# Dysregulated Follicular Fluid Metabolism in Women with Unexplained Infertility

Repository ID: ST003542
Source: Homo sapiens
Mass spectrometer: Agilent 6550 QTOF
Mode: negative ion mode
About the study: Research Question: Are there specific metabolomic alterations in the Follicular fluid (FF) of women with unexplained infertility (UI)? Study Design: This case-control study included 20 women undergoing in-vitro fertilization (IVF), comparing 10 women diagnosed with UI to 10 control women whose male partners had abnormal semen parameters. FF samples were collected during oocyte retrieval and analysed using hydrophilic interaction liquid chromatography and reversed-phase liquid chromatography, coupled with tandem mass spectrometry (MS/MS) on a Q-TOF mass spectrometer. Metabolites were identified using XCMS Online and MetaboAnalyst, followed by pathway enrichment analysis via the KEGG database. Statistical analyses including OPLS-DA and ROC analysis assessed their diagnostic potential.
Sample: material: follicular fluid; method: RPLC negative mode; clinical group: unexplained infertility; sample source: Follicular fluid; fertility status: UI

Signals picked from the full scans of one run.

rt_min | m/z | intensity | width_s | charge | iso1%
5.02 | 245.0879 | 4.7e2 | 21 | - | -
5.02 | 433.0424 | 4.2e2 | 16 | - | -
5.03 | 187.1291 | 4.8e3 | 21 | 1 | 13
5.03 | 218.9834 | 1.3e3 | 72 | - | -
5.03 | 328.9977 | 9.3e2 | 19 | - | -
5.03 | 270.9812 | 9.0e2 | 26 | - | -
5.03 | 400.1831 | 8.3e2 | 38 | - | -
5.03 | 450.9916 | 8.1e2 | 25 | - | -
5.03 | 388.9906 | 8.1e2 | 13 | - | -
5.03 | 322.0997 | 4.9e2 | 14 | - | -
5.03 | 514.9997 | 4.4e2 | 13 | - | -
5.07 | 258.9935 | 1.1e3 | 13 | - | -
5.07 | 330.9851 | 1.1e3 | 22 | - | -
5.07 | 242.0742 | 9.4e2 | 80 | - | -
5.07 | 206.9850 | 8.8e2 | 14 | - | -
5.07 | 351.0017 | 8.6e2 | 11 | - | -
5.07 | 195.1348 | 7.7e2 | 21 | - | -
5.07 | 210.9949 | 7.6e2 | 36 | - | -
5.07 | 286.1241 | 7.5e2 | 18 | - | -
5.07 | 159.8741 | 5.8e2 | 27 | - | -
5.07 | 104.9927 | 5.4e2 | 31 | - | -
5.12 | 402.1145 | 2.8e3 | 14 | - | -
5.12 | 205.8340 | 2.4e3 | 238 | - | -
5.12 | 398.1614 | 1.4e3 | 19 | - | -
5.12 | 170.8292 | 1.3e3 | 139 | - | -
5.12 | 244.9802 | 1.1e3 | 28 | - | -
5.12 | 125.8693 | 1.1e3 | 140 | - | -
5.12 | 188.8677 | 4.5e2 | 17 | - | -
5.15 | 399.1759 | 2.0e3 | 12 | - | -
5.15 | 290.9917 | 1.1e3 | 21 | - | -
5.15 | 352.9894 | 9.7e2 | 17 | - | -
5.15 | 214.9901 | 8.8e2 | 67 | - | -
5.15 | 210.1514 | 7.0e2 | 17 | - | -
5.15 | 255.0742 | 6.6e2 | 15 | - | -
5.15 | 257.1698 | 5.6e2 | 15 | - | -
5.15 | 130.9214 | 5.0e2 | 14 | - | -
5.15 | 460.0722 | 4.8e2 | 11 | - | -
5.15 | 454.0536 | 4.7e2 | 13 | - | -
5.15 | 200.9957 | 4.4e2 | 14 | - | -
5.15 | 413.9820 | 3.6e2 | 15 | - | -
5.19 | 209.1493 | 5.7e3 | 20 | 1 | 16
5.19 | 157.8585 | 1.9e3 | 230 | - | -
5.19 | 316.9765 | 1.3e3 | 12 | - | -
5.19 | 405.1805 | 1.1e3 | 24 | - | -
5.19 | 403.1446 | 1.1e3 | 12 | - | -
5.19 | 233.8569 | 9.8e2 | 52 | - | -
5.19 | 427.0005 | 8.3e2 | 39 | - | -
5.19 | 429.1236 | 7.6e2 | 25 | - | -
5.19 | 264.7768 | 7.5e2 | 52 | - | -
5.19 | 170.9410 | 7.4e2 | 75 | - | -
5.19 | 464.9999 | 6.3e2 | 9 | - | -
5.19 | 327.1551 | 6.2e2 | 16 | - | -
5.19 | 232.9992 | 5.6e2 | 15 | - | -
5.19 | 208.8391 | 5.0e2 | 20 | - | -
5.19 | 138.9987 | 4.8e2 | 24 | - | -
5.21 | 329.1663 | 1.5e3 | 50 | - | -
5.21 | 306.9918 | 1.5e3 | 50 | - | -
5.21 | 294.9764 | 1.2e3 | 21 | - | -
5.21 | 316.9977 | 1.1e3 | 12 | - | -
5.21 | 142.9452 | 6.5e2 | 83 | - | -
5.21 | 188.9926 | 6.0e2 | 20 | - | -
5.21 | 239.1238 | 5.5e2 | 29 | - | -
5.21 | 311.0940 | 4.3e2 | 18 | - | -
5.21 | 182.8785 | 4.0e2 | 19 | - | -
5.21 | 450.2256 | 3.1e2 | 16 | - | -
5.23 | 253.1384 | 3.4e3 | 22 | 1 | 23
5.23 | 320.9843 | 1.1e3 | 10 | - | -
5.23 | 178.9847 | 9.4e2 | 43 | - | -
5.23 | 168.9442 | 9.0e2 | 77 | - | -
5.23 | 479.0016 | 8.2e2 | 15 | - | -
5.23 | 158.9159 | 7.2e2 | 108 | - | -
5.23 | 466.9917 | 6.9e2 | 19 | - | -
5.23 | 234.9271 | 6.0e2 | 34 | - | -
5.23 | 175.8378 | 5.5e2 | 21 | - | -
5.23 | 516.9910 | 4.3e2 | 11 | - | -
5.26 | 134.8901 | 5.3e3 | 242 | - | -
5.26 | 203.7943 | 1.4e3 | 234 | - | -
5.26 | 168.8308 | 1.3e3 | 182 | - | -
5.26 | 194.9847 | 1.1e3 | 100 | - | -
5.26 | 224.8429 | 9.7e2 | 152 | - | -
5.26 | 176.9889 | 6.5e2 | 9 | - | -
5.26 | 474.9949 | 6.4e2 | 15 | - | -
5.26 | 294.1706 | 5.8e2 | 46 | - | -
5.31 | 130.8852 | 4.9e3 | 179 | - | -
5.31 | 242.1703 | 4.8e3 | 29 | 1 | 20
5.31 | 435.9988 | 1.9e3 | 45 | - | -
5.31 | 278.9839 | 1.8e3 | 24 | - | -
5.31 | 326.9870 | 1.4e3 | 32 | - | -
5.31 | 202.9902 | 9.5e2 | 42 | - | -
5.31 | 384.1897 | 8.7e2 | 12 | - | -
5.31 | 414.2037 | 6.1e2 | 10 | - | -
5.31 | 407.1751 | 6.0e2 | 12 | - | -
5.31 | 452.1780 | 5.4e2 | 15 | - | -
5.31 | 403.1977 | 5.0e2 | 13 | - | -
5.31 | 200.9527 | 4.7e2 | 17 | - | -
5.35 | 432.0035 | 5.1e3 | 44 | - | -
5.35 | 136.8876 | 2.1e3 | 229 | - | -
5.35 | 402.9912 | 1.1e3 | 30 | - | -
5.35 | 262.7784 | 9.7e2 | 106 | - | -
5.35 | 214.9866 | 8.2e2 | 12 | - | -
5.35 | 441.1053 | 7.7e2 | 17 | - | -
5.35 | 303.1491 | 6.3e2 | 18 | - | -
5.35 | 460.9850 | 6.2e2 | 12 | - | -
5.35 | 283.0128 | 5.6e2 | 25 | - | -
5.35 | 445.1823 | 4.8e2 | 20 | - | -
5.36 | 300.9908 | 1.4e3 | 42 | - | -
5.36 | 154.9237 | 8.4e2 | 12 | - | -
5.36 | 354.0962 | 7.9e2 | 32 | - | -
5.36 | 427.1886 | 7.8e2 | 14 | - | -
5.36 | 447.0011 | 7.6e2 | 15 | - | -
5.36 | 171.0152 | 5.0e2 | 14 | - | -
5.36 | 278.1473 | 5.0e2 | 10 | - | -
5.36 | 173.8379 | 4.8e2 | 10 | - | -
5.38 | 434.0008 | 5.1e3 | 47 | 1 | 38
5.38 | 314.9842 | 1.5e3 | 67 | - | -
5.38 | 230.9833 | 1.3e3 | 118 | - | -
5.38 | 248.9856 | 1.3e3 | 42 | - | -
5.38 | 431.0010 | 1.1e3 | 11 | - | -
5.38 | 392.9916 | 1.0e3 | 7 | - | -
5.38 | 250.9905 | 1.0e3 | 23 | - | -
5.38 | 504.9968 | 6.3e2 | 27 | - | -
5.38 | 339.1680 | 5.5e2 | 25 | - | -
5.38 | 183.0019 | 4.3e2 | 16 | - | -
5.38 | 252.9391 | 4.1e2 | 11 | - | -
5.38 | 541.2555 | 3.4e2 | 11 | - | -
5.40 | 433.0009 | 2.1e3 | 55 | - | -
5.40 | 387.1752 | 1.4e3 | 47 | - | -
5.40 | 285.1196 | 1.2e3 | 59 | - | -
5.40 | 382.9900 | 1.2e3 | 27 | - | -
5.40 | 428.9942 | 1.0e3 | 20 | - | -
5.40 | 475.9936 | 8.2e2 | 22 | - | -
5.40 | 539.2388 | 7.8e2 | 19 | - | -
5.40 | 152.8788 | 7.4e2 | 93 | - | -
5.40 | 402.1895 | 5.3e2 | 27 | - | -
5.40 | 439.2036 | 5.2e2 | 17 | - | -
5.40 | 174.9944 | 5.1e2 | 60 | - | -
5.41 | 342.9854 | 1.3e3 | 26 | - | -
5.41 | 244.9803 | 1.2e3 | 17 | - | -
5.41 | 394.9915 | 1.1e3 | 40 | - | -
5.41 | 477.9954 | 9.7e2 | 30 | - | -
5.41 | 110.9055 | 7.5e2 | 38 | - | -
5.41 | 490.9900 | 7.2e2 | 16 | - | -
5.41 | 409.2157 | 6.6e2 | 11 | - | -
5.43 | 156.8911 | 3.5e3 | 238 | - | -
5.43 | 399.1807 | 2.3e3 | 22 | - | -
5.43 | 278.9799 | 1.7e3 | 37 | - | -
5.43 | 372.9941 | 1.4e3 | 52 | - | -
5.43 | 143.8830 | 1.1e3 | 118 | - | -
5.43 | 164.9874 | 8.9e2 | 49 | - | -
5.43 | 168.9868 | 8.8e2 | 61 | - | -
5.43 | 318.1302 | 7.7e2 | 13 | - | -
5.43 | 235.8542 | 6.7e2 | 29 | - | -
5.43 | 403.1472 | 6.6e2 | 16 | - | -
5.43 | 480.0038 | 6.3e2 | 15 | - | -
5.43 | 200.9180 | 6.2e2 | 13 | - | -
5.43 | 224.8402 | 5.9e2 | 15 | - | -
5.43 | 303.8182 | 4.9e2 | 40 | - | -
5.43 | 184.9982 | 4.8e2 | 15 | - | -
5.45 | 366.9934 | 1.4e3 | 35 | - | -
5.45 | 531.2835 | 1.1e3 | 23 | - | -
5.45 | 424.9951 | 1.1e3 | 35 | - | -
5.45 | 209.8283 | 1.0e3 | 65 | - | -
5.45 | 477.0066 | 9.3e2 | 11 | - | -
5.45 | 446.9944 | 9.1e2 | 7 | - | -
5.45 | 444.9912 | 9.1e2 | 24 | - | -
5.45 | 485.0029 | 7.5e2 | 15 | - | -
5.45 | 266.8458 | 7.4e2 | 32 | - | -
5.45 | 112.9024 | 4.7e2 | 13 | - | -
5.45 | 300.8236 | 4.4e2 | 27 | - | -
5.45 | 395.2100 | 4.4e2 | 15 | - | -
5.45 | 243.0209 | 4.3e2 | 9 | - | -
5.49 | 320.9811 | 1.2e3 | 12 | - | -
5.49 | 140.9144 | 1.1e3 | 113 | - | -
5.49 | 268.7951 | 8.5e2 | 101 | - | -
5.49 | 208.9992 | 7.5e2 | 34 | - | -
5.49 | 212.9925 | 7.4e2 | 25 | - | -
5.49 | 452.9866 | 7.4e2 | 15 | - | -
5.49 | 239.0633 | 6.1e2 | 43 | - | -
5.49 | 177.0293 | 6.0e2 | 21 | - | -
5.49 | 430.0015 | 5.3e2 | 24 | - | -
5.49 | 126.9983 | 5.1e2 | 54 | - | -
5.52 | 317.1693 | 2.6e3 | 22 | - | -
5.52 | 213.1445 | 1.8e3 | 36 | - | -
5.52 | 370.9891 | 1.4e3 | 45 | - | -
5.52 | 442.9979 | 9.2e2 | 54 | - | -
5.52 | 144.9881 | 6.8e2 | 44 | - | -
5.52 | 453.2180 | 5.4e2 | 10 | - | -
5.52 | 232.9974 | 5.4e2 | 13 | - | -
5.52 | 148.9460 | 5.2e2 | 28 | - | -
5.52 | 121.0259 | 4.9e2 | 38 | - | -
5.52 | 429.1908 | 4.7e2 | 23 | - | -
5.56 | 263.8465 | 4.4e3 | 154 | - | -
5.56 | 401.1955 | 1.6e3 | 18 | - | -
5.56 | 228.8791 | 1.5e3 | 29 | - | -
5.56 | 168.8668 | 7.9e2 | 72 | - | -
5.56 | 182.9502 | 7.5e2 | 31 | - | -
5.56 | 268.7926 | 6.9e2 | 26 | - | -
5.56 | 267.8392 | 5.6e2 | 14 | - | -
5.56 | 403.1916 | 4.6e2 | 22 | - | -
5.56 | 104.9930 | 3.7e2 | 9 | - | -
5.60 | 505.2282 | 5.0e3 | 22 | 1 | 34
5.60 | 340.9906 | 1.6e3 | 41 | - | -
5.60 | 563.1859 | 1.3e3 | 23 | 1 | 39
5.60 | 256.9805 | 1.1e3 | 63 | - | -
5.60 | 238.9899 | 8.9e2 | 61 | - | -
5.60 | 504.9876 | 6.1e2 | 16 | - | -
5.60 | 530.9949 | 5.4e2 | 39 | - | -
5.64 | 427.2069 | 3.0e3 | 11 | - | -
5.64 | 362.9895 | 1.7e3 | 33 | - | -
5.64 | 330.9868 | 1.7e3 | 19 | - | -
5.64 | 384.2406 | 1.6e3 | 13 | - | -
5.64 | 405.0000 | 1.5e3 | 48 | - | -
5.64 | 312.9910 | 1.5e3 | 49 | - | -
5.64 | 541.2043 | 1.4e3 | 27 | 1 | 34
5.64 | 301.8206 | 8.6e2 | 16 | - | -
5.64 | 154.9426 | 7.3e2 | 12 | - | -
5.64 | 517.0037 | 6.8e2 | 18 | - | -
5.68 | 431.1579 | 1.9e3 | 19 | 1 | 32
5.68 | 255.2270 | 1.2e3 | 260 | - | -
5.68 | 452.9969 | 1.2e3 | 24 | - | -
5.68 | 299.8224 | 1.1e3 | 112 | - | -
5.68 | 163.0720 | 9.8e2 | 18 | - | -
5.68 | 506.9887 | 6.9e2 | 22 | - | -
5.68 | 430.0071 | 6.1e2 | 30 | - | -
5.68 | 152.8758 | 5.6e2 | 27 | - | -
5.68 | 156.9485 | 4.7e2 | 14 | - | -
5.72 | 222.0716 | 4.2e3 | 30 | 1 | 17
5.72 | 268.9918 | 1.4e3 | 30 | - | -
5.72 | 158.8883 | 9.7e2 | 154 | - | -
5.72 | 281.0561 | 9.3e2 | 52 | - | -
5.72 | 507.2361 | 8.6e2 | 37 | - | -
5.72 | 525.1077 | 8.2e2 | 33 | - | -
5.72 | 525.0049 | 6.7e2 | 18 | - | -
5.72 | 136.8598 | 5.0e2 | 18 | - | -
5.72 | 378.1139 | 4.4e2 | 9 | - | -
5.74 | 316.9817 | 2.1e3 | 30 | - | -
5.74 | 437.0057 | 1.6e3 | 40 | - | -
5.74 | 346.9846 | 1.5e3 | 23 | - | -
5.74 | 178.9879 | 1.4e3 | 30 | - | -
5.74 | 583.3501 | 1.4e3 | 18 | - | -
5.74 | 228.8761 | 1.3e3 | 9 | - | -
5.74 | 138.9166 | 1.1e3 | 176 | - | -
5.74 | 152.9925 | 9.3e2 | 66 | - | -
5.74 | 313.0756 | 8.9e2 | 18 | - | -
5.74 | 161.8713 | 6.3e2 | 43 | - | -
5.74 | 220.9233 | 6.2e2 | 28 | - | -
5.74 | 273.8257 | 5.2e2 | 30 | - | -
5.74 | 175.8349 | 4.1e2 | 38 | - | -
5.76 | 222.8449 | 2.2e3 | 187 | - | -
5.76 | 132.8829 | 1.9e3 | 56 | - | -
5.76 | 222.9948 | 1.1e3 | 22 | - | -
5.76 | 533.1379 | 1.1e3 | 30 | - | -
5.76 | 178.8319 | 6.2e2 | 6 | - | -
5.77 | 265.8438 | 3.0e3 | 176 | - | -
5.77 | 345.1409 | 1.9e3 | 27 | 1 | 32
5.77 | 378.9911 | 1.8e3 | 47 | - | -
5.77 | 619.3248 | 1.5e3 | 23 | 1 | 44
5.77 | 430.9987 | 1.5e3 | 20 | - | -
5.77 | 188.9924 | 1.0e3 | 32 | - | -
5.77 | 576.2646 | 9.4e2 | 20 | - | -
5.77 | 168.9448 | 9.3e2 | 104 | - | -
5.77 | 256.9947 | 8.1e2 | 17 | - | -
5.77 | 409.1805 | 7.9e2 | 29 | - | -
5.77 | 393.1853 | 5.6e2 | 28 | - | -
5.82 | 122.0209 | 2.9e3 | 25 | - | -
5.82 | 462.1685 | 2.6e3 | 25 | 1 | 42
5.82 | 186.8702 | 2.3e3 | 221 | - | -
5.82 | 280.9864 | 1.8e3 | 35 | - | -
5.82 | 141.8861 | 1.5e3 | 227 | - | -
5.82 | 368.9880 | 1.5e3 | 42 | - | -
5.82 | 398.9928 | 1.4e3 | 25 | - | -
5.82 | 448.9919 | 1.1e3 | 13 | - | -
5.82 | 221.1493 | 1.0e3 | 48 | - | -
5.82 | 186.9912 | 9.0e2 | 20 | - | -
5.82 | 279.1245 | 6.4e2 | 14 | - | -
5.82 | 373.1264 | 5.7e2 | 13 | - | -
5.82 | 497.2471 | 4.9e2 | 8 | - | -
5.86 | 282.9785 | 1.9e3 | 56 | - | -
5.86 | 236.9867 | 1.3e3 | 82 | - | -
5.86 | 492.9981 | 1.0e3 | 25 | - | -
5.86 | 174.9196 | 7.5e2 | 20 | - | -
5.86 | 165.8358 | 6.1e2 | 20 | - | -
5.86 | 365.0996 | 6.0e2 | 18 | - | -
5.86 | 405.1799 | 6.0e2 | 14 | - | -
5.86 | 200.9561 | 4.6e2 | 38 | - | -
5.90 | 385.1607 | 2.7e3 | 60 | - | -
5.90 | 165.0873 | 2.6e3 | 19 | - | -
5.90 | 382.9953 | 1.8e3 | 35 | - | -
5.90 | 132.8796 | 1.6e3 | 39 | - | -
5.90 | 344.1560 | 1.1e3 | 20 | - | -
5.90 | 433.1357 | 8.3e2 | 21 | - | -
5.90 | 313.1418 | 6.9e2 | 12 | - | -
5.90 | 331.1477 | 5.4e2 | 23 | - | -
5.93 | 280.9959 | 2.0e3 | 40 | - | -
5.93 | 431.1420 | 1.9e3 | 31 | - | -
5.93 | 228.9858 | 1.8e3 | 90 | - | -
5.93 | 352.0814 | 1.3e3 | 26 | - | -
5.93 | 178.9846 | 1.2e3 | 24 | - | -
5.93 | 283.1855 | 1.2e3 | 42 | - | -
5.93 | 482.9974 | 1.1e3 | 38 | - | -
5.93 | 269.8324 | 9.9e2 | 82 | - | -
5.93 | 353.1304 | 8.5e2 | 22 | - | -
5.93 | 242.0744 | 8.0e2 | 87 | - | -
5.93 | 221.1178 | 7.8e2 | 16 | - | -
5.93 | 397.1695 | 7.0e2 | 18 | - | -
5.93 | 174.9944 | 6.9e2 | 23 | - | -
5.98 | 351.1174 | 5.3e3 | 48 | - | -
5.98 | 471.2340 | 2.3e3 | 10 | - | -
5.98 | 443.1999 | 2.2e3 | 79 | - | -
5.98 | 320.9887 | 1.7e3 | 23 | - | -
5.98 | 200.8000 | 1.6e3 | 253 | - | -
5.98 | 391.2027 | 1.4e3 | 29 | - | -
5.98 | 234.9918 | 9.6e2 | 55 | - | -
5.98 | 208.9909 | 8.8e2 | 18 | - | -
5.98 | 241.0037 | 8.7e2 | 13 | - | -
5.98 | 206.9816 | 7.3e2 | 24 | - | -
5.98 | 513.2520 | 7.1e2 | 19 | - | -
5.98 | 110.9041 | 6.2e2 | 51 | - | -
5.98 | 456.0061 | 5.0e2 | 22 | - | -
6.03 | 383.1771 | 3.2e3 | 10 | - | -
6.03 | 314.9812 | 1.8e3 | 29 | - | -
6.03 | 134.0696 | 1.3e3 | 119 | - | -
6.03 | 262.8501 | 1.2e3 | 83 | - | -
6.03 | 194.0776 | 1.1e3 | 97 | - | -
6.03 | 159.8418 | 1.0e3 | 12 | - | -
6.03 | 380.1284 | 1.0e3 | 18 | - | -
6.03 | 176.9931 | 9.5e2 | 55 | - | -
6.03 | 267.8428 | 9.0e2 | 68 | - | -
6.03 | 233.0002 | 8.6e2 | 24 | - | -
6.03 | 154.9240 | 7.2e2 | 43 | - | -
6.03 | 329.1446 | 7.0e2 | 23 | - | -
6.03 | 208.9970 | 6.9e2 | 33 | - | -
6.03 | 426.1943 | 6.2e2 | 14 | - | -
6.03 | 509.3025 | 5.9e2 | 27 | - | -
6.06 | 177.8399 | 2.8e3 | 235 | - | -
6.06 | 420.9946 | 1.6e3 | 61 | - | -
6.06 | 465.0021 | 1.3e3 | 55 | - | -
6.06 | 498.9919 | 1.1e3 | 13 | - | -
6.06 | 178.0593 | 1.0e3 | 42 | - | -
6.06 | 164.9920 | 8.5e2 | 13 | - | -
6.06 | 511.2130 | 8.0e2 | 21 | - | -
6.06 | 522.9893 | 6.9e2 | 30 | - | -
6.08 | 184.8728 | 4.1e3 | 244 | - | -
6.08 | 329.2262 | 1.8e3 | 40 | - | -
6.08 | 418.9907 | 1.6e3 | 36 | - | -
6.08 | 308.9870 | 1.5e3 | 27 | - | -
6.08 | 343.1848 | 1.5e3 | 62 | - | -
6.08 | 189.8644 | 1.2e3 | 154 | - | -
6.08 | 327.2048 | 1.1e3 | 52 | - | -
6.08 | 279.1539 | 1.0e3 | 47 | - | -
6.08 | 238.9892 | 1.0e3 | 21 | - | -
6.08 | 193.1553 | 1.0e3 | 24 | - | -
6.08 | 407.0621 | 9.8e2 | 54 | - | -
6.08 | 431.2105 | 9.4e2 | 15 | - | -
6.08 | 515.0105 | 7.7e2 | 39 | - | -
6.08 | 131.8860 | 5.8e2 | 18 | - | -
6.12 | 453.1240 | 2.5e3 | 60 | 1 | 32
6.12 | 425.1922 | 2.0e3 | 43 | - | -
6.12 | 379.1143 | 2.0e3 | 48 | - | -
6.12 | 416.9953 | 1.8e3 | 61 | - | -
6.12 | 264.8479 | 1.1e3 | 103 | - | -
6.12 | 352.1226 | 1.1e3 | 41 | - | -
6.12 | 143.1035 | 1.1e3 | 16 | - | -
6.12 | 269.8323 | 1.1e3 | 117 | - | -
6.17 | 432.2137 | 2.1e3 | 24 | - | -
6.17 | 282.9811 | 1.6e3 | 18 | - | -
6.17 | 169.1185 | 1.4e3 | 22 | - | -
6.17 | 397.1648 | 7.4e2 | 44 | - | -
6.17 | 142.9458 | 5.5e2 | 21 | - | -
6.23 | 411.1782 | 4.4e3 | 81 | - | -
6.23 | 547.1922 | 3.9e3 | 19 | 1 | 33
6.23 | 277.1742 | 2.2e3 | 36 | 1 | 29
6.23 | 560.2703 | 2.1e3 | 25 | 1 | 52
6.23 | 412.9950 | 1.8e3 | 45 | - | -
6.23 | 501.2754 | 1.8e3 | 49 | - | -
6.23 | 468.1898 | 1.5e3 | 19 | - | -
6.23 | 510.9999 | 1.3e3 | 46 | - | -
6.23 | 215.1599 | 1.3e3 | 46 | - | -
6.23 | 120.0093 | 9.5e2 | 12 | - | -
6.23 | 183.8749 | 8.3e2 | 123 | - | -
6.23 | 196.9977 | 7.9e2 | 36 | - | -
6.23 | 177.0286 | 7.2e2 | 16 | - | -
6.24 | 411.1762 | 4.9e3 | 41 | - | -
6.24 | 239.1593 | 4.1e3 | 36 | 1 | 16
6.24 | 402.9941 | 1.8e3 | 55 | - | -
6.24 | 455.1226 | 1.3e3 | 39 | - | -
6.24 | 132.8648 | 1.2e3 | 56 | - | -
6.24 | 301.8191 | 1.1e3 | 111 | - | -
6.24 | 531.0098 | 8.5e2 | 25 | - | -
6.24 | 241.0014 | 8.2e2 | 16 | - | -
6.24 | 267.1122 | 7.9e2 | 24 | - | -
6.24 | 308.8354 | 7.5e2 | 17 | - | -
6.24 | 545.2573 | 7.5e2 | 19 | - | -
6.24 | 395.2369 | 7.5e2 | 21 | - | -
6.28 | 350.1074 | 3.5e3 | 45 | - | -
6.28 | 280.9871 | 1.9e3 | 21 | - | -
6.28 | 458.9990 | 1.5e3 | 21 | - | -
6.28 | 232.9793 | 1.4e3 | 99 | - | -
6.28 | 143.8617 | 1.4e3 | 179 | - | -
6.28 | 471.1494 | 1.2e3 | 85 | - | -
